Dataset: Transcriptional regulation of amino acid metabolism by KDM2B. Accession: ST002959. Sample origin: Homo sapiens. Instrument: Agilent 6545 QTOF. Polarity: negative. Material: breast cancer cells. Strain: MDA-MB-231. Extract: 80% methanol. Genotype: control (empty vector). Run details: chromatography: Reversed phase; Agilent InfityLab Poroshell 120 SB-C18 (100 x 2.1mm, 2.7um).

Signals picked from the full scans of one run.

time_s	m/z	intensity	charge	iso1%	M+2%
80	242.9846	2.1e5	-	-	-
80	458.9483	1.8e5	-	-	-
80	410.7423	1.7e5	-	-	-
80	459.9703	1.6e5	-	-	-
80	269.0546	9.6e4	-	-	-
80	155.8644	9.4e4	-	-	-
80	644.9898	8.2e4	-	-	-
80	509.4302	8.2e4	-	-	-
80	442.6772	7.9e4	-	-	-
80	278.9613	7.4e4	-	-	-
80	602.8954	7.2e4	-	-	-
80	480.4506	6.5e4	-	-	-
80	416.8546	6.3e4	-	-	-
80	267.9632	6.0e4	-	-	-
80	600.8504	5.3e4	-	-	-
80	904.2698	3.8e4	-	-	-
81	192.0329	3.4e5	-	-	-
81	164.8349	2.5e5	-	-	-
81	234.9922	2.3e5	-	-	-
81	296.8948	2.0e5	-	-	-
81	418.9298	1.7e5	-	-	-
81	460.9544	1.7e5	-	-	-
81	178.0362	1.6e5	-	-	-
81	368.9997	1.5e5	-	-	-
81	863.9318	1.4e5	-	-	-
81	114.0547	1.3e5	-	-	-
81	544.9364	1.3e5	-	-	-
81	480.9305	1.1e5	-	-	-
81	209.0233	1.1e5	-	-	-
81	289.0698	9.2e4	-	-	-
81	865.9294	8.9e4	-	-	-
81	425.0814	8.8e4	-	-	-
81	294.9484	8.7e4	-	-	-
81	568.3883	8.2e4	-	-	-
81	236.9891	8.2e4	-	-	-
81	240.0023	7.6e4	-	-	-
81	508.4093	7.0e4	-	-	-
81	484.9334	7.0e4	-	-	-
81	500.6356	7.0e4	-	-	-
81	537.3878	6.9e4	-	-	-
